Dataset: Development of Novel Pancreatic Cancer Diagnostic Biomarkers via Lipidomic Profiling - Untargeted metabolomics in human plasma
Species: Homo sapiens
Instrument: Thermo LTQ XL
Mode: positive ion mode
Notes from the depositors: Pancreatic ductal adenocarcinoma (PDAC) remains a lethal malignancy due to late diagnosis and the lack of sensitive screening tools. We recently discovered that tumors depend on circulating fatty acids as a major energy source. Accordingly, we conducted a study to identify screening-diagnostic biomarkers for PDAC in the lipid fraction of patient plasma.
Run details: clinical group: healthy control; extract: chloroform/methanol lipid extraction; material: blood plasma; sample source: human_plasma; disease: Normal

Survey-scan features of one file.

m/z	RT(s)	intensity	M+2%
302.143	335	7.3e5	-
340.356	339	3.0e6	-
366.371	341	2.6e6	-
388.353	341	5.6e5	-
242.283	343	5.3e6	-
675.541	344	1.6e6	-
701.556	350	1.9e6	-
258.278	352	2.4e7	-
442.352	352	2.4e6	-
209.051	352	4.9e5	-
536.429	357	4.7e5	-
426.356	357	8.0e5	-
302.143	357	4.6e5	-
730.536	360	4.1e5	-
689.557	361	4.8e5	-
104.114	364	2.8e5	-
780.552	367	8.3e5	-
281.171	372	2.8e5	-
259.202	375	5.1e5	-
663.451	375	5.0e5	-
703.572	376	2.7e6	8
806.565	382	5.6e5	-
494.563	386	2.5e5	-
732.552	386	2.0e5	-
379.352	390	3.2e6	-
782.567	390	7.2e5	-
758.566	397	1.0e6	13
259.271	403	7.5e5	-
209.051	403	3.3e5	-
272.293	403	2.8e5	-
195.035	403	2.6e5	-
280.161	403	2.3e5	-
185.092	405	4.8e5	-
808.581	407	1.9e5	-
784.582	413	1.4e6	-
792.588	413	2.7e5	-
742.572	415	1.4e6	-
810.597	415	3.1e5	-
369.350	416	7.6e5	-
768.587	418	1.9e6	-
279.158	419	3.2e6	-
301.140	419	3.1e6	-
205.085	419	6.4e5	-
794.601	419	5.7e5	-
281.171	419	5.5e5	-
259.189	420	8.3e5	-
731.603	420	4.0e5	-
143.045	423	2.3e5	-
760.583	430	9.3e5	-
811.602	434	2.2e5	-
810.597	436	4.4e5	-
259.189	437	5.3e5	-
259.272	437	3.7e5	-
280.161	437	2.0e5	-
205.085	437	2.3e5	-
104.114	437	1.9e5	-
135.101	438	1.6e5	-
787.601	440	4.0e5	-
786.598	442	8.2e5	-
115.014	446	1.9e5	-
259.281	451	4.5e5	-
301.140	452	3.7e6	-
143.067	452	4.3e5	-
157.083	452	4.1e5	-
309.202	452	3.6e5	-
272.294	453	6.9e5	-
259.262	453	4.9e5	-
149.022	453	3.9e5	-
812.614	459	4.7e5	-
421.399	460	2.4e5	-
480.512	462	1.6e6	-
259.281	465	4.2e5	-
195.035	466	3.8e5	-
280.161	468	8.4e5	-
149.023	468	5.2e5	-
309.202	468	4.1e5	-
205.085	469	8.8e5	-
279.158	471	4.5e6	-
759.635	477	5.5e5	-
309.202	480	2.7e5	-
788.614	482	4.3e5	-
143.045	489	5.5e5	-
811.666	490	4.2e5	-
143.063	493	5.3e5	-
309.202	497	4.9e5	-
259.189	502	1.3e6	-
143.067	502	4.9e5	-
149.023	503	6.0e5	-
270.315	505	5.6e6	-
279.158	505	5.3e6	-
205.085	505	9.4e5	-
143.055	510	5.7e5	-
143.045	513	4.8e5	-
286.309	514	1.8e7	-
143.067	514	5.6e5	-
149.023	514	4.9e5	-
209.051	518	6.6e5	-
647.456	518	6.1e5	-
143.062	520	6.1e5	-
508.543	524	1.6e6	-
149.023	527	4.5e5	-
259.201	533	9.1e5	-
281.171	536	1.4e6	-
301.140	537	7.4e6	-
309.202	537	6.5e5	-
83.046	537	1.5e6	-
143.067	537	7.2e5	-
157.083	537	6.9e5	-
143.050	537	6.5e5	-
463.446	544	7.1e6	-
787.667	545	4.0e5	-
813.683	547	6.6e5	-
122.125	552	4.1e5	-
143.050	554	5.9e5	-
143.067	555	6.2e5	-
143.045	562	5.8e5	-
143.062	564	6.6e5	-
143.067	567	6.2e5	-
143.050	567	5.5e5	-
143.063	574	7.0e5	-
143.045	574	5.5e5	-
143.045	578	5.6e5	-
143.063	583	6.5e5	-
143.062	601	6.7e5	-
143.045	601	5.9e5	-
143.067	604	6.1e5	-
259.200	605	9.9e5	-
536.575	605	4.9e5	-
259.281	606	5.6e5	-
205.085	616	8.7e5	-
279.158	619	4.6e6	-
149.023	619	4.7e5	-
143.067	626	6.8e5	-
143.050	627	6.4e5	-
143.063	630	6.6e5	-
143.045	632	6.9e5	-
259.281	640	5.0e5	-
259.200	642	9.5e5	-
143.050	646	7.3e5	-
143.067	646	6.6e5	-
259.189	652	1.1e6	-
157.083	652	7.8e5	-
143.064	655	6.7e5	-
149.023	662	4.8e5	-
143.045	668	6.9e5	-
143.064	668	6.8e5	-
143.050	671	6.9e5	-
143.045	696	7.9e5	-
280.161	696	7.8e5	-
143.063	696	7.1e5	-
143.049	720	6.7e5	-
143.067	720	5.6e5	-
143.063	729	5.8e5	-
143.049	732	7.1e5	-
143.067	734	5.9e5	-
143.063	735	6.0e5	-
115.014	742	3.7e5	-
122.125	759	3.3e5	-
122.125	766	3.8e5	-
157.083	772	6.8e5	-
122.125	788	3.5e5	-
157.079	793	7.1e5	-
122.125	803	3.7e5	-
533.524	812	1.2e6	-
143.045	818	8.2e5	-
90.976	819	3.5e5	-
281.171	826	2.0e6	-
157.081	832	8.3e5	-
413.265	835	5.5e5	-
301.140	848	1.0e7	-
309.202	848	9.7e5	-
90.976	848	4.2e5	-
122.125	848	3.8e5	-
157.080	862	7.5e5	-
122.125	866	3.6e5	-
122.125	879	3.9e5	-
157.082	891	8.1e5	-
122.125	891	3.7e5	-
143.064	903	8.2e5	-
122.125	904	4.0e5	-
122.125	919	4.0e5	-
90.976	932	3.2e5	-
369.350	950	3.2e5	-
100.998	968	2.9e5	-
143.049	972	7.2e5	-
143.067	973	5.6e5	-
122.125	981	4.2e5	-
157.078	984	7.0e5	-
90.976	991	3.8e5	-
157.081	991	7.7e5	-
90.976	1003	3.7e5	-
143.064	1011	7.0e5	-
122.125	1015	4.0e5	-
143.045	1021	8.4e5	-
157.078	1035	8.1e5	-
185.092	1038	1.7e6	-
143.047	1038	1.1e6	-
115.014	1038	4.9e5	-
157.083	1039	8.6e5	-
195.035	1039	7.5e5	-
